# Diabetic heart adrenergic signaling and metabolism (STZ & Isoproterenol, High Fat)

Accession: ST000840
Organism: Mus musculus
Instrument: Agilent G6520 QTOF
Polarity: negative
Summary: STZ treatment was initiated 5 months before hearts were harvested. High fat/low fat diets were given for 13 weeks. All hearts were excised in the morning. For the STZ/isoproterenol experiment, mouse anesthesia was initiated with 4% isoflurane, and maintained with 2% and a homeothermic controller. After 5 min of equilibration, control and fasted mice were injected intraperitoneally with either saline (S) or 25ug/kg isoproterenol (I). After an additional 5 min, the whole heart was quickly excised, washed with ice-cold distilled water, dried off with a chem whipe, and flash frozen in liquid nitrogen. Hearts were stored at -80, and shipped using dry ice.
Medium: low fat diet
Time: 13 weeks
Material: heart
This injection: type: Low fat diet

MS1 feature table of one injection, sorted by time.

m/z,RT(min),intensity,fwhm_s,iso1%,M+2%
194.925,20.40,2.9e3,12,-,-
156.926,20.40,2.3e3,36,-,-
297.853,20.40,8.7e2,18,-,-
260.897,20.41,1.2e3,34,-,-
396.833,20.41,1.0e3,19,-,-
340.859,20.41,8.6e2,25,-,-
248.959,20.41,7.6e2,11,-,-
356.827,20.43,2.6e3,12,-,-
330.879,20.43,2.2e3,6,-,-
360.854,20.43,7.9e2,10,-,-
558.039,20.45,3.4e3,52,-,-
392.841,20.45,1.4e3,17,-,-
256.885,20.45,9.9e2,18,-,-
175.935,20.45,8.1e2,25,-,-
220.885,20.45,7.9e2,23,-,-
318.859,20.46,8.3e2,18,-,-
255.899,20.46,7.6e2,18,-,-
384.950,20.48,7.8e2,6,-,-
291.066,20.50,1.4e3,25,-,-
450.814,20.50,1.2e3,31,-,-
531.249,20.50,8.3e2,37,-,-
338.869,20.51,1.9e3,37,-,-
386.937,20.51,8.2e2,19,-,-
505.235,20.53,9.8e2,29,-,-
372.839,20.54,3.7e3,26,23,-
313.876,20.54,1.7e3,26,-,-
398.831,20.54,1.1e3,20,-,-
432.803,20.56,1.9e3,25,29,-
476.809,20.56,1.7e3,17,24,-
354.831,20.56,1.6e3,19,-,-
390.849,20.58,2.9e3,23,-,-
330.882,20.58,2.2e3,14,-,-
262.990,20.59,3.5e3,32,-,-
253.908,20.59,8.1e2,21,-,-
235.900,20.61,1.8e3,28,-,-
324.927,20.61,7.4e2,14,-,-
350.841,20.64,9.6e2,21,-,-
384.946,20.66,1.3e3,15,-,-
296.862,20.69,9.4e2,8,-,-
259.006,20.71,1.2e3,22,-,-
196.900,20.74,1.1e3,9,-,-
336.878,20.78,2.4e3,14,-,-
938.962,20.79,8.4e2,317,-,-
256.221,20.81,8.7e2,17,-,-
306.061,20.83,2.9e3,35,-,-
198.940,20.83,1.8e3,22,-,-
603.935,20.83,1.2e3,125,-,-
337.882,20.83,8.1e2,13,-,-
370.848,20.84,7.6e2,20,-,-
461.251,20.86,1.5e3,85,-,-
487.262,20.88,1.4e3,100,-,-
294.871,20.88,1.0e3,15,-,-
138.930,20.89,1.0e3,38,-,-
489.255,20.96,9.8e2,30,-,-
330.846,20.96,8.5e2,12,-,-
287.897,20.98,1.7e3,29,-,-
366.871,20.98,1.2e3,28,-,-
311.888,20.98,7.5e2,24,-,-
476.072,20.99,1.7e3,10,-,-
449.269,20.99,1.1e3,22,-,-
260.904,21.01,9.4e2,19,-,-
280.220,21.01,7.9e2,14,-,-
214.902,21.03,2.0e3,34,-,-
257.910,21.03,1.2e3,35,-,-
268.887,21.03,9.6e2,25,-,-
293.876,21.03,7.7e2,22,-,-
210.919,21.06,2.4e3,27,-,-
116.949,21.06,1.2e3,17,-,-
364.872,21.08,2.0e3,28,-,-
370.852,21.08,8.1e2,15,-,-
310.886,21.09,2.4e3,28,-,-
289.894,21.09,8.0e2,29,-,-
259.906,21.14,9.4e2,42,-,-
311.892,21.14,9.3e2,8,-,-
489.258,21.16,8.9e2,33,-,-
509.068,21.16,7.3e2,10,-,-
384.016,21.19,2.3e3,12,-,-
174.944,21.19,1.6e3,6,-,-
384.013,21.21,3.1e3,11,-,-
261.058,21.22,1.1e3,17,-,-
440.007,21.24,8.0e2,10,-,-
710.068,21.26,2.3e3,8,22,-
747.295,21.27,2.1e3,9,45,-
528.966,21.27,9.3e2,18,-,-
405.986,21.27,8.7e2,10,-,-
466.973,21.29,1.4e3,16,-,-
407.989,21.29,1.1e3,16,-,-
577.035,21.29,1.0e3,17,-,-
739.021,21.31,1.8e3,14,-,-
1043.096,21.31,1.5e3,11,35,-
510.955,21.31,9.9e2,19,-,-
420.951,21.31,9.4e2,18,-,-
442.932,21.31,9.1e2,20,-,-
640.913,21.31,8.4e2,11,-,-
192.976,21.31,8.1e2,11,-,-
432.988,21.31,7.4e2,10,-,-
580.947,21.32,2.9e3,11,36,29
755.008,21.32,1.3e3,15,35,-
267.058,21.32,1.1e3,19,-,-
462.947,21.32,8.0e2,16,-,-
432.981,21.32,7.6e2,17,-,-
370.005,21.34,3.6e3,11,24,-
210.988,21.34,3.4e3,16,-,-
733.013,21.34,2.0e3,10,27,-
983.961,21.34,1.2e3,384,-,-
603.934,21.34,1.0e3,46,-,-
562.937,21.36,2.8e3,12,31,23
444.990,21.36,2.5e3,17,-,-
138.971,21.36,1.1e3,23,-,-
1065.075,21.36,1.0e3,9,-,-
524.926,21.36,7.8e2,14,-,-
450.995,21.37,2.4e3,18,-,-
425.998,21.37,1.8e3,12,-,-
426.968,21.39,2.2e3,17,17,36
150.970,21.39,1.1e3,17,-,-
159.882,21.42,2.3e3,15,-,-
332.837,21.42,8.9e2,13,-,-
197.892,21.42,8.8e2,25,-,-
719.021,21.42,7.4e2,6,-,-
192.899,21.44,3.5e3,13,-,-
390.985,21.44,1.9e3,18,-,-
270.875,21.44,1.9e3,18,-,-
428.818,21.44,1.8e3,22,-,-
117.920,21.44,1.0e3,17,-,-
132.892,21.44,9.3e2,6,-,-
135.886,21.46,2.4e3,8,-,-
137.883,21.47,1.1e3,10,-,-
174.891,21.49,9.3e2,11,-,-
447.249,21.51,8.8e2,13,-,-
114.925,21.51,7.5e2,28,-,-
138.930,21.57,1.0e3,82,-,-
259.906,21.59,1.0e3,19,-,-
303.069,21.61,1.8e3,8,-,-
257.911,21.61,1.2e3,37,-,-
285.059,21.61,9.2e2,8,-,-
233.911,21.62,3.5e3,14,-,-
335.998,21.64,1.9e3,4,-,-
138.933,21.66,7.8e2,6,-,-
96.003,21.66,7.7e2,5,-,-
155.036,21.67,2.4e3,8,-,-
132.021,21.67,1.6e3,9,-,-
168.020,21.67,1.2e3,7,-,-
259.910,21.67,1.1e3,13,-,-
293.874,21.67,1.0e3,10,-,-
287.897,21.71,1.4e3,16,-,-
489.252,21.71,9.2e2,16,-,-
405.055,21.71,8.2e2,10,-,-
114.996,21.71,7.8e2,7,-,-
336.004,21.74,1.8e3,12,-,-
331.064,21.76,1.1e3,8,56,-
357.067,21.76,8.9e2,24,-,-
513.968,21.79,1.4e3,8,-,-
397.985,21.79,1.1e3,7,-,-
591.941,21.79,8.9e2,7,-,-
330.559,21.80,3.5e3,12,33,-
684.112,21.80,1.8e3,11,26,26
176.035,21.80,7.9e2,15,-,-
306.053,21.82,1.9e3,6,-,-
306.060,21.89,1.5e3,22,-,-
189.030,21.90,1.0e3,10,-,-
449.267,21.90,8.2e2,33,-,-
665.044,21.94,8.4e2,14,-,-
289.895,21.94,7.4e2,37,-,-
314.891,21.95,9.3e2,17,-,-
275.003,21.97,1.8e3,9,-,-
293.877,21.97,9.9e2,24,-,-
256.221,21.99,7.5e2,18,-,-
259.907,22.00,1.2e3,32,-,-
260.905,22.00,1.1e3,38,-,-
268.888,22.02,8.3e2,22,-,-
311.890,22.05,1.0e3,40,-,-
330.897,22.05,7.8e2,16,-,-
294.873,22.07,9.3e2,44,-,-
176.034,22.07,8.4e2,23,-,-
366.869,22.09,8.9e2,18,-,-
203.046,22.09,7.5e2,15,-,-
579.002,22.10,1.1e3,8,27,-
308.993,22.14,8.9e2,5,-,-
386.968,22.15,1.6e3,7,-,-
314.886,22.15,8.6e2,6,-,-
380.881,22.20,7.6e2,10,-,-
134.027,22.24,2.0e3,10,-,-
293.981,22.24,1.4e3,11,-,-
179.016,22.24,1.3e3,8,-,-
129.011,22.24,8.6e2,12,-,-
411.059,22.24,7.5e2,10,-,-
456.948,22.25,3.7e3,11,19,17
299.999,22.25,2.3e3,11,-,-
371.956,22.25,2.1e3,11,-,-
196.024,22.25,1.5e3,9,-,-
417.079,22.25,1.2e3,11,-,-
199.034,22.25,9.8e2,6,-,-
455.950,22.25,9.7e2,10,-,-
450.927,22.27,1.6e3,12,-,-
152.036,22.27,8.7e2,9,-,-
742.041,22.30,7.5e2,6,-,-
198.940,22.34,1.9e3,7,-,-
330.900,22.39,7.7e2,15,-,-
174.943,22.42,1.6e3,68,-,-
314.887,22.42,1.1e3,17,-,-
184.974,22.44,8.5e2,8,-,-
174.045,22.45,7.6e2,17,-,-
195.893,22.45,7.5e2,22,-,-
260.903,22.47,8.3e2,15,-,-
259.905,22.50,1.2e3,10,-,-
651.066,22.52,8.5e2,8,-,-
311.893,22.52,8.4e2,14,-,-
228.998,22.53,1.7e3,65,-,-
289.894,22.53,7.5e2,20,-,-
194.898,22.55,3.2e3,52,-,-
274.867,22.55,1.5e3,18,-,-
311.889,22.55,8.3e2,25,-,-
196.962,22.57,1.5e3,7,-,-
287.896,22.65,1.6e3,91,-,-
350.842,22.65,9.4e2,29,-,-
366.871,22.67,1.1e3,166,-,-
330.895,22.67,9.5e2,8,-,-
314.886,22.67,8.9e2,9,-,-
318.870,22.67,7.9e2,15,-,-
116.951,22.73,1.4e3,17,-,-
828.964,22.73,8.4e2,14,-,-
116.920,22.75,9.3e2,13,-,-
347.023,22.77,1.0e3,39,-,-
210.918,22.83,2.5e3,126,-,-
318.866,22.85,9.1e2,28,-,-
268.886,22.85,8.5e2,29,-,-
461.249,22.85,7.9e2,26,-,-
116.950,22.90,1.4e3,18,-,-
314.890,22.92,9.3e2,20,-,-
260.906,22.92,8.8e2,15,-,-
214.901,22.95,2.3e3,290,-,-
352.840,22.95,1.0e3,66,-,-
395.849,22.95,8.8e2,37,-,-
174.943,22.97,2.0e3,24,-,-
318.873,22.97,7.6e2,7,-,-
168.971,23.03,2.9e3,8,-,-
156.935,23.03,1.4e3,153,-,-
402.895,23.03,1.3e3,11,-,-
150.960,23.03,8.8e2,10,-,-
228.934,23.03,8.4e2,6,-,-
246.943,23.05,1.0e3,9,-,-
324.919,23.07,2.2e3,9,-,-
78.953,23.07,1.4e3,10,-,-
273.868,23.07,7.3e2,71,-,-
311.892,23.11,8.8e2,24,-,-
194.898,23.13,2.8e3,8,-,-
233.031,23.15,8.9e2,12,-,-
120.029,23.15,8.3e2,24,-,-
350.844,23.16,8.5e2,21,-,-
274.866,23.20,1.5e3,236,-,-
310.886,23.21,2.3e3,140,-,-
350.839,23.21,8.6e2,12,-,-
134.887,23.21,8.2e2,26,-,-
314.885,23.25,9.2e2,11,-,-
398.843,23.30,9.2e2,77,-,-
194.902,23.31,2.1e3,14,-,-
116.949,23.35,1.4e3,6,-,-
294.874,23.35,1.1e3,87,-,-
330.900,23.35,9.8e2,47,-,-
138.930,23.35,9.7e2,79,-,-
418.091,23.35,7.4e2,11,-,-
156.938,23.36,1.2e3,13,-,-
314.888,23.36,1.0e3,29,-,-
440.851,23.38,1.0e3,77,37,-
311.889,23.38,1.0e3,7,-,-
370.850,23.40,9.9e2,222,-,-
233.032,23.43,8.1e2,10,-,-
311.889,23.50,1.1e3,23,-,-
828.957,23.50,9.5e2,120,-,-
209.921,23.51,8.1e2,85,-,-
318.867,23.53,8.4e2,24,-,-
1039.998,23.55,7.3e2,235,-,-
116.948,23.56,1.5e3,12,-,-
440.854,23.61,9.1e2,11,-,-
260.904,23.63,1.1e3,56,-,-
603.936,23.65,9.0e2,144,-,-
290.888,23.65,7.3e2,31,-,-
364.871,23.66,2.0e3,320,-,-
282.238,23.74,8.7e2,4,-,-
398.990,23.76,1.4e3,11,-,-
534.786,23.81,1.1e3,20,-,-
380.883,23.81,9.0e2,89,-,-
256.221,23.81,7.8e2,73,-,-
474.819,23.84,1.7e3,19,38,-
395.849,23.84,1.1e3,65,-,-
350.842,23.84,9.8e2,68,-,-
485.951,23.84,8.5e2,11,-,-
372.952,23.84,8.3e2,16,-,-
233.028,23.84,7.7e2,6,-,-
503.976,23.86,2.1e3,11,22,-
525.956,23.86,7.6e2,11,-,-
581.947,23.86,7.6e2,10,-,-
396.846,23.88,3.7e3,244,31,-
262.991,23.88,3.5e3,27,-,-
194.899,23.88,3.0e3,12,-,-
306.061,23.88,1.6e3,70,-,-
483.959,23.88,9.0e2,11,-,-
407.990,23.88,8.2e2,10,-,-
463.953,23.89,1.9e3,10,-,-
116.948,23.89,1.2e3,12,-,-
368.982,23.89,1.2e3,11,-,-
346.038,23.89,1.1e3,15,-,-
469.957,23.89,1.0e3,12,-,-
158.918,23.89,7.8e2,10,-,-
475.818,23.91,9.0e2,11,-,-
197.026,23.93,7.9e2,13,-,-
456.811,23.94,9.7e2,57,-,-
398.848,23.98,7.8e2,20,-,-
335.885,24.03,1.6e3,138,-,-
344.990,24.04,1.7e3,9,-,-
360.951,24.04,1.1e3,8,-,-
260.905,24.04,1.1e3,31,-,-
1121.979,24.11,9.6e2,372,-,-
330.895,24.11,8.3e2,8,-,-
257.910,24.14,1.8e3,146,-,-
134.885,24.18,7.9e2,12,-,-
194.908,24.19,2.2e3,16,-,-
380.885,24.19,1.0e3,24,-,-
259.907,24.21,1.5e3,100,-,-
330.901,24.21,1.1e3,10,-,-
257.912,24.26,1.6e3,5,-,-
311.889,24.29,7.9e2,8,-,-
276.915,24.31,8.0e2,13,-,-
116.952,24.33,1.6e3,30,-,-
156.936,24.34,1.5e3,24,-,-
287.895,24.34,1.5e3,26,-,-
314.890,24.34,1.3e3,85,-,-
433.276,24.34,8.6e2,42,-,-
194.905,24.38,1.8e3,10,-,-
283.248,24.38,1.4e3,74,-,-
287.899,24.39,1.3e3,29,-,-
474.824,24.39,1.0e3,25,-,-
308.492,24.46,2.9e3,10,33,-
484.027,24.46,1.7e3,11,29,-
116.949,24.47,1.4e3,16,-,-
134.038,24.47,1.2e3,12,-,-
290.480,24.47,9.5e2,9,-,-
208.523,24.49,8.6e2,14,-,-
346.038,24.49,7.8e2,12,-,-
260.498,24.51,1.4e3,11,-,-
194.910,24.54,1.8e3,15,-,-
116.953,24.54,1.3e3,6,-,-
191.008,24.54,7.6e2,27,-,-
412.806,24.54,7.5e2,120,-,-
440.852,24.59,1.1e3,85,-,-
330.897,24.59,9.4e2,6,-,-
196.892,24.61,1.8e3,148,-,-
259.907,24.67,1.5e3,67,-,-
330.899,24.69,1.0e3,28,-,-
350.844,24.76,1.1e3,16,-,-
228.999,24.76,8.5e2,52,-,-
268.887,24.77,8.3e2,51,-,-
116.952,24.82,1.5e3,15,-,-
318.870,24.91,9.7e2,51,-,-
313.893,24.91,7.8e2,15,-,-
398.844,24.92,8.1e2,53,-,-
194.905,24.96,2.0e3,24,-,-
156.936,24.96,1.6e3,122,-,-
350.840,24.96,9.8e2,38,-,-
173.946,24.99,2.1e3,314,-,-
1112.945,25.01,1.1e3,795,-,-
294.874,25.01,1.0e3,101,-,-
366.870,25.01,1.0e3,26,-,-
230.903,25.02,8.9e2,146,-,-
176.034,25.07,8.9e2,75,-,-
279.216,25.09,2.0e3,5,-,-
335.886,25.09,1.5e3,78,-,-
194.894,25.14,1.9e3,7,-,-
352.837,25.14,9.5e2,26,-,-
330.902,25.14,9.3e2,10,-,-
196.893,25.17,1.6e3,41,-,-
293.875,25.20,1.3e3,109,-,-
335.884,25.22,1.7e3,31,-,-
338.878,25.22,1.3e3,119,-,-
711.909,25.24,7.9e2,73,-,-
259.907,25.25,1.6e3,23,-,-
116.951,25.27,1.6e3,37,-,-
338.874,25.32,1.2e3,6,-,-
318.869,25.32,1.1e3,81,-,-
314.890,25.34,1.0e3,14,-,-
938.962,25.34,7.6e2,51,-,-
314.893,25.39,1.1e3,11,-,-
138.930,25.50,1.0e3,80,-,-
828.952,25.52,7.6e2,9,-,-
196.893,25.57,1.8e3,9,-,-
330.899,25.60,1.2e3,55,-,-
398.843,25.60,9.8e2,81,-,-
311.891,25.60,9.4e2,33,-,-
314.886,25.67,9.3e2,21,-,-
603.934,25.70,9.5e2,139,-,-
337.881,25.72,1.8e3,228,-,-
194.907,25.75,1.7e3,19,-,-
197.947,25.75,7.9e2,14,-,-
293.877,25.78,8.7e2,13,-,-
505.965,25.80,1.8e3,26,-,-
276.918,25.80,8.3e2,55,-,-
174.944,25.82,1.9e3,229,-,-
456.808,25.83,7.4e2,9,-,-
289.895,25.85,7.3e2,18,-,-
294.873,25.87,1.0e3,37,-,-
